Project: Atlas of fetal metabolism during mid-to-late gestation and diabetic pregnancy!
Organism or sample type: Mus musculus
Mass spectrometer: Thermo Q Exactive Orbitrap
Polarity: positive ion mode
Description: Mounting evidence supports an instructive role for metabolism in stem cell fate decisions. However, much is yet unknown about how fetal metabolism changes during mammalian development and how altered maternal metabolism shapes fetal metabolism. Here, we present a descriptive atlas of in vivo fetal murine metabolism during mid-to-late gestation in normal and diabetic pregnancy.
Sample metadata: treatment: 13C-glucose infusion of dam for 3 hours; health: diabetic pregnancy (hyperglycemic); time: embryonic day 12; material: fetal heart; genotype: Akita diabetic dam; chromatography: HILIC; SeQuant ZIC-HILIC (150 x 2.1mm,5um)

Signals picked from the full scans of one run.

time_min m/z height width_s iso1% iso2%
17.31 191.1280 4.1e3 83 - -
17.37 212.0146 2.1e4 29 - -
17.37 438.8395 8.2e3 175 - -
17.37 484.8956 6.6e3 119 - -
17.37 390.8774 5.8e3 87 - -
17.37 434.8679 4.8e3 51 - -
17.43 296.9180 1.1e4 69 - -
17.43 292.9081 9.4e3 116 - -
17.43 276.8861 5.2e3 61 - -
17.43 362.0231 4.8e3 47 - -
17.43 249.1963 4.5e3 40 - -
17.50 234.9179 2.1e4 72 - -
17.50 226.9044 5.4e3 72 - -
17.50 264.9337 5.1e3 213 - -
17.50 175.1192 4.5e3 79 - -
17.50 284.2947 4.3e3 94 - -
17.56 164.9302 3.3e4 158 - -
17.56 206.9437 1.5e4 232 - -
17.56 262.9384 1.1e4 321 - -
17.56 406.8876 1.0e4 255 - -
17.56 180.9642 8.9e3 263 - -
17.56 250.9333 8.3e3 183 - -
17.56 284.9203 5.7e3 151 - -
17.56 328.9103 5.1e3 80 - -
17.62 186.9442 5.7e4 339 - -
17.62 250.1802 4.3e3 76 - -
17.68 202.9219 8.6e4 335 - -
17.68 212.1293 3.1e4 87 - -
17.68 226.9365 2.4e4 158 - -
17.68 184.9615 1.0e4 332 - -
17.68 186.9121 8.8e3 90 - -
17.68 183.1019 4.8e3 155 - -
17.68 257.9328 4.4e3 69 - -
17.68 163.0756 4.1e3 90 - -
17.68 156.9808 4.1e3 29 - -
17.68 262.1436 3.9e3 54 - -
17.68 187.0969 3.7e3 25 - -
17.68 143.0704 3.6e3 61 - -
17.68 228.9341 3.5e3 44 - -
17.73 142.9483 4.9e4 262 - -
17.73 203.9559 4.7e4 338 - -
17.73 120.9726 4.5e4 342 - -
17.73 140.9716 4.0e4 332 - -
17.73 268.8934 3.0e4 179 - -
17.73 218.9488 2.7e4 325 - -
17.73 340.9157 2.0e4 342 - -
17.73 362.8978 1.2e4 290 - -
17.73 239.9324 1.0e4 321 - -
17.73 274.9362 8.3e3 87 - -
17.73 340.0410 5.8e3 210 - -
17.73 161.9989 4.2e3 122 - -
17.73 395.9985 4.0e3 97 - -
17.73 192.1597 3.7e3 76 - -
17.80 188.9417 8.7e3 308 - -
17.80 191.1107 4.1e3 47 - -
17.86 212.0815 1.0e4 86 - -
17.86 297.7024 5.2e3 40 - -
17.86 82.0145 4.2e3 33 - -
17.86 302.8690 3.9e3 115 - -
17.92 122.9701 6.8e3 325 - -
17.98 223.9545 9.3e3 294 - -
18.04 422.8642 9.4e3 277 - -
18.04 238.8988 6.8e3 245 - -
18.04 280.9115 6.2e3 311 - -
18.04 354.0356 4.8e3 259 - -
18.04 140.9592 4.0e3 43 - -
18.10 228.9511 1.3e4 329 - -
18.10 220.9254 7.8e3 255 - -
18.10 201.1127 5.0e3 76 - -
18.16 162.9292 6.7e4 338 - -
18.16 198.1237 5.0e3 291 - -
18.16 79.0296 4.1e3 76 - -
18.16 91.0545 3.5e3 58 - -
18.22 187.9451 7.3e3 328 - -
18.22 352.9379 4.3e3 36 - -
18.22 313.0001 4.1e3 25 - -
18.22 191.1643 4.0e3 79 - -
18.22 118.1006 4.0e3 69 - -
18.22 150.0268 3.7e3 83 - -
18.22 147.1129 3.5e3 32 - -
18.28 213.0945 1.4e4 18 - -
18.28 221.0742 3.7e3 29 - -
18.34 212.0124 2.2e4 32 - -
18.34 242.9997 4.7e3 227 - -
18.40 222.9211 6.2e3 143 - -
18.40 126.0528 5.2e3 231 - -
18.46 212.0534 8.7e3 165 - -
18.46 306.9284 6.9e3 318 - -
18.46 405.1995 4.8e3 43 - -
18.46 195.0653 4.1e3 83 - -
18.52 454.8698 4.1e3 103 - -
18.58 384.9054 7.5e3 332 - -
18.64 201.9730 7.3e3 321 - -
18.64 298.9220 5.7e3 189 - -
18.64 299.9566 4.4e3 195 - -
18.70 124.0041 7.0e3 321 - -
18.70 121.9734 5.9e3 321 - -
18.70 274.9059 4.3e3 18 - -
18.70 352.9715 4.0e3 50 - -
18.70 288.2533 3.9e3 39 - -
18.76 432.8873 4.7e3 103 - -
18.82 281.9455 4.5e3 245 - -
18.88 212.1759 2.5e4 65 - -
18.88 212.1088 9.3e3 218 - -
18.88 260.9122 9.2e3 325 - -
18.88 212.1358 8.9e3 122 - -
18.88 198.9621 8.8e3 321 - -
18.88 212.1164 7.8e3 75 - -
18.88 225.0204 4.0e3 25 - -
18.94 220.1778 4.4e3 75 - -
18.94 338.8943 4.3e3 102 - -
18.94 215.1578 3.6e3 43 - -
19.00 296.9261 2.7e4 338 - -
19.00 212.0597 2.7e4 43 - -
19.00 328.9103 4.4e3 71 - -
19.00 216.1235 3.5e3 32 - -
19.06 212.0740 7.4e3 154 - -
19.06 437.8986 6.2e3 307 - -
19.06 240.9191 5.5e3 318 - -
19.06 305.9352 3.8e3 71 - -
19.12 212.0660 7.8e3 29 - -
19.12 179.0106 6.3e3 328 - -
19.18 79.0143 4.6e3 264 - -
19.23 271.1433 5.3e3 32 - -
19.23 370.2335 3.7e3 43 - -
19.23 352.9378 3.7e3 32 - -
19.30 180.0446 3.4e4 366 - -
19.30 274.9594 8.2e3 328 - -
19.30 177.0860 4.7e3 311 - -
19.30 242.1578 4.2e3 105 - -
19.30 189.1229 4.1e3 57 - -
19.30 187.1330 4.0e3 96 - -
19.35 219.9830 4.4e4 328 - -
19.35 203.0068 1.4e4 321 - -
19.35 337.9406 7.8e3 310 - -
19.35 223.9805 6.8e3 314 - -
19.35 144.0431 6.1e3 332 - -
19.35 204.1600 3.9e3 43 - -
19.42 258.9287 5.4e3 318 - -
19.42 164.0918 4.7e3 169 - -
19.42 169.0860 3.9e3 79 - -
19.42 413.8843 3.7e3 36 - -
19.47 212.1778 2.6e4 43 - -
19.47 217.9502 1.7e4 325 - -
19.47 143.0703 4.6e3 57 - -
19.47 199.0144 4.5e3 261 - -
19.47 79.0406 4.3e3 57 - -
19.47 118.0727 3.9e3 77 - -
19.47 191.1279 3.8e3 93 - -
19.53 222.9463 1.0e4 325 - -
19.53 113.0714 4.2e3 57 - -
19.53 347.9816 4.1e3 18 - -
19.60 143.0398 1.4e5 354 - -
19.60 545.9993 4.7e3 131 - -
19.60 355.9460 4.3e3 71 - -
19.65 163.0330 1.3e4 338 - -
19.65 335.9070 8.1e3 311 - -
19.65 375.9033 3.9e3 25 - -
19.65 221.0741 3.8e3 39 - -
19.71 188.1759 1.5e4 95 - -
19.71 162.0707 1.4e4 339 - -
19.71 165.0676 1.2e4 346 - -
19.71 400.8818 4.8e3 266 - -
19.71 128.0709 4.6e3 183 - -
19.77 273.9601 6.7e4 338 - -
19.77 274.9441 2.3e4 338 - -
19.77 319.9296 6.6e3 311 - -
19.77 360.9023 5.8e3 264 - -
19.77 274.9064 5.3e3 210 - -
19.77 159.1019 3.8e3 53 - -
19.77 139.0755 3.5e3 60 - -
19.82 200.9510 5.3e3 296 - -
19.82 178.9564 4.4e3 232 - -
19.89 166.0646 1.5e4 366 - -
19.89 280.9838 5.9e3 300 - -
19.89 316.9911 5.2e3 286 - -
19.89 445.0553 3.7e3 25 - -
19.89 223.0506 3.5e3 35 - -
19.95 240.0480 1.0e4 318 - -
19.95 79.0295 4.6e3 35 - -
19.95 204.1598 3.9e3 49 - -
20.00 212.1274 3.0e4 49 - -
20.06 300.9232 1.3e4 334 - -
20.06 212.1370 1.1e4 84 - -
20.06 257.9676 9.2e3 337 - -
20.06 278.9281 6.3e3 307 - -
20.06 352.9380 4.1e3 35 - -
20.06 228.1962 3.5e3 28 - -
20.12 274.9938 2.9e4 330 - -
20.12 419.8926 4.6e3 220 - -
20.12 334.8735 4.1e3 35 - -
20.12 198.9057 3.8e3 84 - -
20.18 195.0653 4.0e3 106 - -
20.23 212.0149 2.3e4 42 - -
20.23 355.9464 4.2e3 146 - -
20.23 99.0559 4.0e3 52 - -
20.23 169.0861 3.6e3 31 - -
20.23 146.9258 3.5e3 31 - -
20.29 198.0012 4.5e4 341 - -
20.29 80.0253 8.1e3 391 - -
